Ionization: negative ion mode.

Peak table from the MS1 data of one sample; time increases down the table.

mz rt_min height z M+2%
174.824 11.14 1.5e1 - -
188.849 11.14 9.1e0 - -
197.806 11.15 3.4e1 - -
146.936 11.15 1.0e1 - -
118.989 11.17 9.1e0 - -
160.846 11.18 3.0e1 - -
406.262 11.18 7.1e0 - -
114.933 11.19 1.1e1 - -
101.934 11.19 9.2e0 - -
129.869 11.19 7.1e0 - -
124.893 11.19 3.0e0 - -
100.931 11.20 2.7e1 - -
339.197 11.20 2.0e1 - -
197.809 11.22 3.8e1 - -
195.812 11.22 3.6e1 - -
405.265 11.22 3.0e1 - -
153.867 11.23 5.3e0 - -
172.832 11.24 2.6e1 - -
485.280 11.24 1.3e1 - -
176.832 11.24 7.1e0 - -
137.009 11.25 3.4e1 - -
136.896 11.25 1.6e1 - -
162.981 11.25 1.2e1 - -
123.902 11.25 6.1e0 - -
112.982 11.26 1.0e1 - -
200.846 11.26 6.1e0 - -
143.984 11.26 5.1e0 - -
197.807 11.26 4.1e1 - -
155.871 11.26 6.1e0 - -
178.864 11.26 5.9e0 - -
174.828 11.27 1.5e1 - -
134.985 11.28 1.6e1 - -
164.835 11.28 1.3e1 - -
113.924 11.28 4.1e0 - -
137.005 11.30 3.1e1 - -
102.949 11.30 2.4e1 - -
141.871 11.30 1.4e1 - -
188.852 11.31 6.1e0 - -
190.925 11.31 5.1e0 - -
127.869 11.32 2.2e1 - -
206.966 11.32 1.1e1 - -
177.845 11.32 8.1e0 - -
195.808 11.33 4.4e1 - -
297.147 11.33 2.5e1 - -
178.979 11.33 9.1e0 - -
190.831 11.33 6.1e0 - -
217.865 11.33 6.1e0 - -
134.892 11.34 2.7e1 - -
201.793 11.34 6.1e0 - -
118.990 11.35 1.0e1 - -
145.928 11.35 7.1e0 - -
209.837 11.35 4.1e0 - -
125.877 11.39 3.5e1 - -
174.830 11.39 1.6e1 - -
325.180 11.39 1.0e1 - -
206.971 11.40 1.2e1 - -
118.921 11.40 1.1e1 - -
162.979 11.40 7.1e0 - -
157.860 11.40 6.1e0 - -
150.902 11.40 5.8e0 - -
143.983 11.40 4.1e0 - -
136.887 11.41 1.6e1 - -
406.275 11.41 1.1e1 - -
311.163 11.41 6.8e0 - -
151.882 11.42 1.1e1 - -
127.869 11.42 2.9e1 - -
123.900 11.42 7.1e0 - -
277.147 11.43 1.2e1 - -
197.807 11.44 4.9e1 - -
137.008 11.44 3.3e1 - -
199.802 11.44 2.0e1 - -
163.854 11.44 1.2e1 - -
340.199 11.44 4.3e0 - -
160.841 11.45 2.8e1 - -
172.832 11.45 2.5e1 - -
102.946 11.45 1.7e1 - -
136.893 11.46 1.4e1 - -
134.894 11.47 2.7e1 - -
174.828 11.47 1.2e1 - -
189.850 11.47 4.1e0 - -
178.981 11.48 9.1e0 - -
170.835 11.49 2.7e1 - -
297.159 11.49 2.3e1 - -
141.866 11.49 1.5e1 - -
157.868 11.50 6.1e0 - -
172.830 11.51 2.6e1 - -
187.851 11.53 6.1e0 - -
160.845 11.53 2.7e1 - -
168.835 11.53 2.0e1 - -
266.154 11.53 1.4e1 - -
143.987 11.53 6.1e0 - -
168.831 11.54 2.0e1 - -
102.950 11.54 1.4e1 - -
164.836 11.54 1.0e1 - -
113.928 11.54 7.5e0 - -
125.872 11.55 2.9e1 - -
206.834 11.56 6.1e0 - -
113.922 11.56 4.1e0 - -
144.918 11.58 1.1e1 - -
125.875 11.59 3.8e1 - -
164.852 11.59 3.9e0 - -
176.843 11.59 9.4e0 - -
178.974 11.60 1.3e1 - -
207.834 11.60 9.1e0 - -
217.858 11.60 5.1e0 - -
195.813 11.61 3.4e1 - -
136.894 11.62 1.5e1 - -
266.152 11.63 1.3e1 - -
277.146 11.63 6.1e0 - -
141.866 11.64 1.3e1 - -
135.897 11.64 7.7e0 - -
405.267 11.64 2.5e1 - -
143.861 11.64 9.1e0 - -
101.942 11.64 8.1e0 - -
134.987 11.64 8.1e0 - -
298.149 11.64 4.1e0 - -
103.918 11.65 8.1e0 - -
180.851 11.65 6.5e0 - -
145.927 11.66 1.1e1 - -
128.931 11.66 4.1e0 - -
137.008 11.67 3.0e1 - -
183.015 11.67 1.2e1 - -
177.844 11.67 1.1e1 - -
160.841 11.68 2.7e1 - -
195.810 11.69 3.0e1 - -
173.870 11.70 9.1e0 - -
406.273 11.70 6.1e0 - -
125.872 11.71 3.1e1 - -
168.839 11.72 1.7e1 - -
161.855 11.72 1.3e1 - -
197.808 11.73 4.4e1 - -
137.005 11.73 3.0e1 - -
100.930 11.73 2.7e1 - -
266.149 11.73 1.5e1 - -
146.934 11.74 6.1e0 - -
127.872 11.75 2.6e1 - -
118.919 11.75 1.3e1 - -
210.822 11.75 5.1e0 - -
178.981 11.75 7.7e0 - -
177.843 11.76 7.1e0 - -
151.872 11.77 9.1e0 - -
195.811 11.78 3.6e1 - -
125.875 11.78 3.5e1 - -
134.895 11.78 2.2e1 - -
205.840 11.78 1.1e1 - -
179.844 11.78 8.8e0 - -
118.897 11.78 4.1e0 - -
164.833 11.79 1.1e1 - -
117.927 11.81 2.8e1 - -
172.829 11.81 2.2e1 - -
168.840 11.81 1.4e1 - -
136.890 11.81 1.4e1 - -
144.916 11.81 5.6e0 - -
100.932 11.83 2.5e1 - -
216.849 11.83 9.1e0 - -
103.921 11.84 8.1e0 - -
178.827 11.84 4.5e0 - -
100.930 11.85 2.6e1 - -
178.978 11.85 1.1e1 - -
129.874 11.85 4.7e0 - -
468.969 11.85 4.1e0 - -
160.838 11.86 3.1e1 - -
406.258 11.86 5.1e0 - -
172.834 11.86 2.7e1 - -
199.804 11.87 2.2e1 - -
179.840 11.87 8.4e0 - -
206.832 11.87 7.1e0 - -
125.870 11.88 2.9e1 - -
170.829 11.88 2.4e1 - -
153.872 11.88 1.0e1 - -
112.985 11.89 1.1e1 - -
177.851 11.91 5.5e0 - -
134.891 11.92 2.7e1 - -
405.260 11.92 2.4e1 - -
145.926 11.92 8.1e0 - -
406.249 11.92 8.1e0 - -
123.900 11.93 5.1e0 - -
311.162 11.94 1.9e1 - -
127.872 11.94 1.9e1 - -
135.897 11.94 8.5e0 - -
125.872 11.95 2.8e1 - -
199.799 11.95 1.9e1 - -
153.875 11.95 1.3e1 - -
143.867 11.96 9.8e0 - -
187.977 11.96 8.1e0 - -
174.867 11.96 7.1e0 - -
266.150 11.96 7.1e0 - -
163.840 11.97 5.1e0 - -
102.943 11.97 1.9e1 - -
114.933 11.97 1.3e1 - -
163.868 11.97 8.1e0 - -
137.007 11.98 3.2e1 - -
127.869 11.98 1.9e1 - -
125.926 11.98 1.6e1 - -
161.861 11.99 1.4e1 - -
134.990 11.99 7.1e0 - -
170.833 12.00 3.8e1 - -
174.830 12.01 1.3e1 - -
136.887 12.02 1.1e1 - -
216.837 12.02 6.1e0 - -
